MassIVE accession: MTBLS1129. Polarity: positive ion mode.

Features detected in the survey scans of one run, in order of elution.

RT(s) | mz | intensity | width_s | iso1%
40 | 282.119 | 1.2e4 | 3 | -
40 | 150.077 | 3.9e3 | 3 | -
41 | 250.025 | 6.1e3 | 3 | -
41 | 221.014 | 5.5e3 | 2 | -
41 | 158.156 | 3.8e3 | 3 | -
41 | 136.014 | 2.7e4 | 3 | -
41 | 130.050 | 2.0e4 | 3 | -
41 | 273.038 | 6.2e3 | 3 | -
41 | 278.020 | 5.5e3 | 2 | -
41 | 125.517 | 4.5e3 | 3 | -
41 | 269.529 | 4.2e3 | 3 | -
41 | 296.029 | 3.7e3 | 4 | -
41 | 172.014 | 3.5e3 | 2 | -
41 | 320.029 | 3.5e3 | 3 | -
41 | 229.976 | 3.5e3 | 3 | -
41 | 288.965 | 6.5e3 | 3 | -
41 | 334.113 | 4.0e3 | 4 | -
41 | 167.997 | 3.9e3 | 3 | -
41 | 158.153 | 3.8e3 | 4 | -
42 | 241.156 | 8.5e3 | 3 | 17
42 | 248.149 | 1.4e4 | 6 | -
43 | 279.092 | 6.5e3 | 17 | -
43 | 258.946 | 3.6e3 | 10 | -
44 | 218.980 | 5.3e3 | 2 | -
45 | 141.960 | 3.0e4 | 74 | -
45 | 182.986 | 4.2e3 | 12 | -
45 | 236.073 | 2.1e4 | 4 | -
45 | 203.037 | 5.9e3 | 7 | -
46 | 130.967 | 1.5e4 | 84 | -
46 | 185.115 | 3.9e3 | 9 | -
47 | 118.123 | 6.6e3 | 23 | -
47 | 257.979 | 4.3e3 | 6 | -
47 | 206.048 | 1.2e4 | 5 | -
48 | 159.969 | 1.0e4 | 71 | -
49 | 218.980 | 5.3e3 | 5 | -
49 | 257.975 | 3.9e3 | 5 | -
49 | 380.996 | 3.7e3 | 6 | -
49 | 181.025 | 8.5e3 | 4 | -
50 | 203.008 | 1.4e4 | 4 | -
50 | 279.096 | 5.6e3 | 3 | -
50 | 192.008 | 3.7e3 | 5 | -
50 | 113.035 | 1.3e4 | 6 | -
50 | 261.057 | 5.2e3 | 8 | -
50 | 313.054 | 6.6e3 | 5 | -
50 | 346.019 | 4.5e3 | 6 | -
50 | 347.038 | 3.6e3 | 6 | -
51 | 171.535 | 9.1e3 | 6 | -
51 | 162.531 | 7.6e3 | 6 | -
51 | 330.036 | 3.9e3 | 6 | -
51 | 258.097 | 6.6e3 | 4 | 13
51 | 121.064 | 4.8e3 | 4 | -
51 | 91.054 | 1.8e4 | 4 | 9
52 | 95.049 | 2.3e4 | 5 | 6
52 | 266.033 | 2.2e4 | 4 | -
52 | 283.024 | 7.7e3 | 4 | -
52 | 204.063 | 6.3e3 | 4 | -
52 | 220.026 | 5.3e3 | 8 | -
52 | 349.984 | 3.7e3 | 5 | -
52 | 317.997 | 7.2e3 | 4 | -
52 | 401.099 | 3.8e3 | 3 | -
52 | 241.156 | 3.6e3 | 9 | -
53 | 254.096 | 5.5e3 | 3 | -
54 | 230.187 | 5.0e3 | 7 | -
55 | 344.058 | 3.5e3 | 6 | 25
55 | 279.092 | 7.3e3 | 17 | -
55 | 236.070 | 1.9e4 | 2 | -
55 | 132.102 | 1.6e4 | 3 | -
55 | 86.097 | 1.5e4 | 3 | 7
56 | 216.056 | 1.4e4 | 3 | -
56 | 248.149 | 6.0e3 | 7 | -
56 | 231.907 | 4.1e3 | 10 | -
56 | 272.933 | 3.6e3 | 5 | -
57 | 220.023 | 5.1e3 | 7 | -
57 | 272.936 | 3.9e3 | 5 | -
58 | 232.927 | 5.3e3 | 18 | -
58 | 126.994 | 3.8e3 | 6 | -
58 | 298.042 | 7.6e3 | 25 | -
58 | 257.979 | 4.8e3 | 4 | -
58 | 236.999 | 4.2e3 | 5 | -
58 | 241.156 | 3.6e3 | 4 | -
58 | 176.038 | 1.0e4 | 3 | -
59 | 159.149 | 1.3e4 | 3 | -
59 | 272.933 | 3.8e3 | 2 | -
60 | 347.149 | 8.5e3 | 3 | 18
60 | 319.153 | 6.8e3 | 2 | -
60 | 300.006 | 6.5e3 | 4 | -
60 | 275.090 | 5.9e3 | 4 | -
60 | 432.238 | 5.5e3 | 2 | 21
60 | 399.111 | 4.8e3 | 2 | -
61 | 86.098 | 3.1e4 | 2 | 5
61 | 301.143 | 7.6e3 | 3 | -
61 | 200.077 | 5.8e3 | 3 | -
61 | 470.186 | 4.2e3 | 2 | -
61 | 268.020 | 4.0e3 | 3 | -
61 | 364.143 | 3.6e3 | 2 | -
61 | 88.952 | 2.8e4 | 2 | -
61 | 362.890 | 2.7e4 | 2 | -
61 | 77.039 | 1.8e4 | 2 | -
61 | 198.941 | 1.7e4 | 1 | -
61 | 194.154 | 1.3e4 | 12 | -
61 | 231.909 | 1.1e4 | 3 | -
61 | 91.054 | 1.0e4 | 2 | -
61 | 318.877 | 9.9e3 | 3 | -
61 | 368.847 | 6.9e3 | 2 | -
61 | 101.950 | 5.7e3 | 62 | -
61 | 280.094 | 5.2e3 | 2 | -
61 | 199.188 | 3.5e3 | 99 | -
63 | 257.975 | 4.9e3 | 4 | -
64 | 237.002 | 4.1e3 | 2 | -
64 | 241.156 | 3.6e3 | 6 | -
64 | 188.050 | 5.3e3 | 4 | -
64 | 232.927 | 5.1e3 | 8 | -
64 | 218.974 | 4.4e3 | 3 | -
65 | 272.936 | 4.2e3 | 3 | -
66 | 189.007 | 1.0e4 | 3 | -
67 | 286.158 | 3.6e3 | 4 | -
68 | 241.976 | 3.7e3 | 3 | -
68 | 286.155 | 3.5e3 | 3 | -
69 | 239.966 | 3.9e3 | 18 | -
69 | 129.980 | 3.7e3 | 10 | -
69 | 279.096 | 6.0e3 | 2 | -
69 | 111.010 | 4.8e3 | 76 | -
69 | 255.006 | 3.5e3 | 2 | -
70 | 218.974 | 4.8e3 | 5 | -
70 | 175.047 | 4.1e3 | 5 | -
71 | 236.999 | 4.4e3 | 6 | -
71 | 158.027 | 2.9e4 | 209 | -
71 | 218.977 | 5.0e3 | 27 | -
71 | 236.070 | 2.7e4 | 3 | -
71 | 186.149 | 8.5e3 | 6 | -
72 | 220.026 | 5.6e3 | 7 | -
73 | 257.979 | 6.0e3 | 5 | -
73 | 126.991 | 4.0e3 | 15 | -
73 | 232.927 | 5.9e3 | 20 | -
73 | 257.975 | 6.2e3 | 6 | 20
74 | 272.933 | 4.7e3 | 6 | -
75 | 153.066 | 4.9e3 | 4 | -
75 | 236.070 | 2.7e4 | 3 | -
75 | 290.086 | 2.3e4 | 5 | 12
75 | 298.042 | 8.8e3 | 28 | -
77 | 348.068 | 5.9e3 | 6 | 14
78 | 218.151 | 1.3e4 | 17 | 13
78 | 241.979 | 3.7e3 | 7 | -
79 | 316.052 | 6.7e3 | 95 | -
79 | 236.073 | 3.0e4 | 3 | -
79 | 126.990 | 3.8e3 | 4 | -
80 | 158.962 | 7.4e3 | 17 | -
80 | 185.560 | 3.8e3 | 52 | -
80 | 257.975 | 6.1e3 | 3 | -
81 | 110.009 | 2.9e4 | 77 | -
81 | 272.933 | 5.2e3 | 7 | -
81 | 218.151 | 1.2e4 | 30 | -
81 | 220.023 | 5.7e3 | 27 | -
81 | 236.999 | 4.2e3 | 9 | -
81 | 239.966 | 3.7e3 | 24 | -
83 | 145.002 | 3.7e3 | 49 | -
84 | 185.115 | 6.1e3 | 21 | -
84 | 272.936 | 4.8e3 | 3 | -
84 | 257.979 | 6.7e3 | 14 | -
85 | 112.007 | 4.7e3 | 61 | -
86 | 272.933 | 4.7e3 | 3 | -
87 | 130.016 | 3.5e3 | 4 | -
87 | 284.099 | 6.6e3 | 6 | 13
88 | 306.081 | 1.1e4 | 6 | -
88 | 322.054 | 3.9e3 | 8 | -
88 | 412.075 | 3.5e3 | 5 | -
88 | 353.041 | 1.9e4 | 6 | 14
88 | 220.999 | 1.3e4 | 6 | -
88 | 371.050 | 6.5e3 | 6 | -
89 | 119.035 | 5.2e3 | 6 | -
89 | 272.936 | 4.8e3 | 3 | -
89 | 193.003 | 4.0e3 | 6 | -
89 | 229.152 | 8.2e3 | 6 | -
89 | 269.086 | 4.3e3 | 6 | -
89 | 159.028 | 1.3e4 | 6 | -
90 | 236.999 | 4.2e3 | 2 | -
90 | 129.980 | 3.5e3 | 2 | -
91 | 220.026 | 4.9e3 | 2 | -
91 | 88.953 | 2.7e4 | 2 | -
91 | 141.001 | 2.4e4 | 2 | -
91 | 77.038 | 1.8e4 | 2 | -
91 | 198.942 | 1.7e4 | 1 | -
91 | 188.920 | 1.3e4 | 2 | -
91 | 318.879 | 1.2e4 | 2 | -
91 | 280.096 | 9.1e3 | 1 | -
91 | 368.846 | 5.7e3 | 2 | -
92 | 126.991 | 4.2e3 | 17 | -
92 | 218.974 | 4.3e3 | 6 | -
93 | 185.115 | 5.7e3 | 6 | -
93 | 272.933 | 5.0e3 | 6 | -
93 | 255.010 | 3.5e3 | 2 | -
94 | 220.166 | 3.5e3 | 21 | -
95 | 236.999 | 4.1e3 | 2 | -
96 | 130.016 | 3.6e3 | 6 | -
96 | 289.927 | 3.9e3 | 69 | -
96 | 307.905 | 3.5e3 | 7 | -
97 | 257.975 | 6.2e3 | 8 | -
97 | 145.005 | 3.7e3 | 7 | -
97 | 255.942 | 7.6e3 | 8 | -
98 | 195.961 | 4.8e3 | 5 | -
